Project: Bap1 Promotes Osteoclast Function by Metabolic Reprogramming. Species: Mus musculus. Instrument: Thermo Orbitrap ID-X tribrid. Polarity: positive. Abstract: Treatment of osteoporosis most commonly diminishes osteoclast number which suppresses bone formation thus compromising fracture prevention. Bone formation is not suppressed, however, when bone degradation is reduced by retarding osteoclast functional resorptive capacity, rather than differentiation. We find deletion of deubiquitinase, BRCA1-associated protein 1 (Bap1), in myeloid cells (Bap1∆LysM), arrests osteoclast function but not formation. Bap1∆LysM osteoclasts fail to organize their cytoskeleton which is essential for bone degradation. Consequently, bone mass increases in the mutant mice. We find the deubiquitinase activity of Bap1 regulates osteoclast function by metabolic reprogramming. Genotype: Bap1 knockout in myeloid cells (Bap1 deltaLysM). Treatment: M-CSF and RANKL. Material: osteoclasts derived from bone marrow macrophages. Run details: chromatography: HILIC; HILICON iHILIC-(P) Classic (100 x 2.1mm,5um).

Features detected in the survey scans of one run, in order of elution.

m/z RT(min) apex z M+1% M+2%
212.101 5.39 1.3e4 - - -
84.044 5.39 9.6e3 - - -
229.118 5.42 1.1e5 - - -
286.140 5.42 7.1e4 - - -
238.014 5.42 6.9e4 - - -
385.219 5.42 6.6e4 - - -
357.213 5.42 3.6e4 - - -
131.081 5.42 3.1e4 - - -
336.086 5.42 2.9e4 - - -
501.303 5.42 2.8e4 - - -
247.129 5.42 2.3e4 - - -
502.270 5.42 2.0e4 - - -
175.071 5.42 1.6e4 - - -
134.071 5.42 1.4e4 - - -
130.086 5.42 1.2e4 - - -
123.964 5.42 1.1e4 - - -
488.044 5.45 9.2e4 - - -
232.081 5.45 4.8e4 - - -
415.212 5.45 3.9e4 - - -
247.048 5.45 3.0e4 - - -
265.049 5.45 3.0e4 - - -
727.025 5.45 2.7e4 - - -
142.061 5.45 2.2e4 - - -
381.213 5.45 1.8e4 - - -
343.203 5.45 1.5e4 - - -
120.081 5.45 1.4e4 - - -
375.235 5.48 1.1e5 - - -
148.004 5.48 1.0e5 - - -
110.007 5.48 2.2e4 - - -
235.913 5.48 1.7e4 - - -
316.070 5.50 7.0e4 - - -
773.077 5.50 5.7e4 - - -
112.076 5.50 4.4e4 - - -
504.286 5.50 3.2e4 - - -
740.157 5.50 2.9e4 - - -
84.081 5.50 2.5e4 - - -
475.288 5.50 1.8e4 - - -
378.206 5.50 1.7e4 - - -
768.122 5.53 1.0e5 1 52 -
446.272 5.53 8.3e4 - - -
523.048 5.53 8.1e4 - - -
398.033 5.53 7.9e4 - - -
759.609 5.53 7.3e4 1 69 -
823.114 5.53 6.6e4 - - -
893.136 5.53 6.5e4 - - -
782.570 5.53 6.0e4 - - -
814.601 5.53 5.4e4 - - -
505.057 5.53 4.2e4 - - -
531.408 5.53 3.5e4 - - -
134.081 5.53 3.4e4 - - -
760.109 5.53 3.0e4 - - -
347.229 5.53 3.0e4 - - -
501.088 5.53 2.6e4 - - -
273.018 5.53 2.4e4 - - -
587.140 5.53 1.7e4 - - -
697.102 5.56 1.4e5 2 54 -
689.587 5.56 1.1e5 2 48 -
127.019 5.56 1.1e5 - - -
252.036 5.56 8.2e4 - - -
143.048 5.56 7.4e4 - - -
69.565 5.56 7.0e4 - - -
387.089 5.56 6.8e4 - - -
822.116 5.56 6.7e4 2 50 -
126.027 5.56 6.4e4 - - -
69.564 5.56 6.3e4 - - -
643.108 5.56 5.9e4 - - -
813.603 5.56 5.1e4 - - -
630.072 5.56 4.6e4 - - -
428.262 5.56 4.3e4 - - -
648.063 5.56 3.7e4 - - -
884.624 5.56 3.6e4 1 83 -
393.078 5.56 3.3e4 - - -
768.624 5.56 3.1e4 - - -
228.098 5.56 3.1e4 - - -
251.046 5.56 2.3e4 - - -
126.066 5.56 2.1e4 - - -
126.031 5.56 1.9e4 - - -
620.125 5.59 1.6e5 - - -
245.080 5.59 1.3e5 - - -
745.139 5.59 9.2e4 - - -
870.154 5.59 6.3e4 - - -
120.067 5.59 5.7e4 - - -
126.028 5.59 5.4e4 - - -
616.330 5.59 5.1e4 - - -
126.030 5.59 4.2e4 - - -
390.108 5.59 4.1e4 - - -
602.351 5.59 3.4e4 - - -
120.068 5.59 3.3e4 - - -
432.238 5.59 2.5e4 - - -
125.979 5.59 1.7e4 - - -
126.011 5.59 1.5e4 - - -
129.066 5.62 1.2e5 - - -
95.060 5.62 9.8e4 - - -
384.150 5.62 7.6e4 - - -
188.103 5.62 5.3e4 - - -
285.168 5.62 4.3e4 - - -
598.807 5.62 1.6e4 - - -
359.204 5.65 6.4e4 - - -
467.134 5.65 3.0e4 - - -
298.114 5.65 2.6e4 - - -
241.202 5.65 2.4e4 - - -
304.150 5.65 2.0e4 - - -
128.071 5.65 2.0e4 - - -
123.092 5.65 1.7e4 - - -
348.056 5.67 1.5e5 - - -
142.086 5.67 6.1e4 - - -
251.070 5.67 5.6e4 - - -
517.121 5.67 4.6e4 - - -
199.180 5.67 4.2e4 - - -
709.367 5.67 2.7e4 - - -
119.035 5.67 2.5e4 - - -
133.063 5.67 2.3e4 - - -
343.198 5.67 2.2e4 - - -
160.133 5.67 1.3e4 - - -
186.124 5.70 1.2e5 - - -
497.277 5.70 7.2e4 2 88 -
278.160 5.70 6.9e4 - - -
495.067 5.70 6.7e4 - - -
87.018 5.70 6.3e4 - - -
945.163 5.70 5.9e4 - - -
268.103 5.70 5.8e4 - - -
389.104 5.70 5.4e4 - - -
416.262 5.70 4.3e4 - - -
260.197 5.70 3.4e4 - - -
374.067 5.70 3.4e4 - - -
97.028 5.70 3.3e4 - - -
452.044 5.70 3.3e4 - - -
389.193 5.70 3.2e4 - - -
158.154 5.70 3.1e4 - - -
131.118 5.70 3.0e4 - - -
151.087 5.70 2.9e4 - - -
402.271 5.70 2.7e4 - - -
222.097 5.70 2.6e4 - - -
230.122 5.70 2.2e4 - - -
804.943 5.70 2.2e4 - - -
115.123 5.70 2.0e4 - - -
213.094 5.70 1.4e4 - - -
222.149 5.70 1.3e4 - - -
156.077 5.73 1.6e5 - - -
348.083 5.73 1.4e5 - - -
295.059 5.73 1.1e5 - - -
213.098 5.73 8.3e4 - - -
87.017 5.73 5.8e4 - - -
541.148 5.73 5.0e4 - - -
385.129 5.73 4.8e4 - - -
637.136 5.73 4.6e4 - - -
274.092 5.73 4.5e4 - - -
288.167 5.73 4.3e4 - - -
679.389 5.73 3.9e4 - - -
298.097 5.73 3.5e4 - - -
371.240 5.73 3.3e4 - - -
655.352 5.73 3.3e4 - - -
389.215 5.73 3.2e4 - - -
159.113 5.73 2.9e4 - - -
400.244 5.73 2.8e4 - - -
717.116 5.73 2.7e4 - - -
118.065 5.73 2.5e4 - - -
290.269 5.73 2.5e4 - - -
309.129 5.73 2.2e4 - - -
252.144 5.73 2.0e4 - - -
402.246 5.73 1.9e4 - - -
361.208 5.73 1.7e4 - - -
98.073 5.73 1.6e4 - - -
113.071 5.73 1.6e4 - - -
172.116 5.73 1.5e4 - - -
116.143 5.76 9.3e4 - - -
86.060 5.76 8.4e4 - - -
345.225 5.76 7.8e4 - - -
673.172 5.76 7.6e4 - - -
176.093 5.76 7.3e4 - - -
190.107 5.76 2.8e4 - - -
160.108 5.79 6.5e4 - - -
317.218 5.79 4.0e4 - - -
182.190 5.79 3.1e4 - - -
388.255 5.82 1.3e5 - - -
230.096 5.82 9.0e4 - - -
278.080 5.82 3.8e4 - - -
809.793 5.87 4.5e4 - - -
148.064 5.90 9.6e4 - - -
605.173 5.90 7.0e4 - - -
149.057 5.90 5.4e4 - - -
85.048 5.90 4.1e4 - - -
184.073 5.93 1.5e5 - - -
646.283 5.93 1.1e5 - - -
712.383 5.93 1.1e5 3 114 -
520.249 5.93 1.1e5 - - -
262.103 5.93 8.9e4 - - -
131.624 5.93 5.5e4 - - -
114.068 5.93 4.9e4 - - -
93.045 5.93 4.3e4 - - -
72.055 5.93 3.1e4 - - -
132.087 5.96 1.3e5 - - -
150.112 5.96 1.2e5 - - -
92.016 5.96 9.3e4 - - -
361.087 5.96 9.1e4 - - -
343.165 5.96 8.9e4 - - -
132.031 5.96 7.4e4 - - -
132.090 5.96 7.2e4 - - -
132.062 5.96 6.9e4 - - -
283.110 5.96 5.7e4 - - -
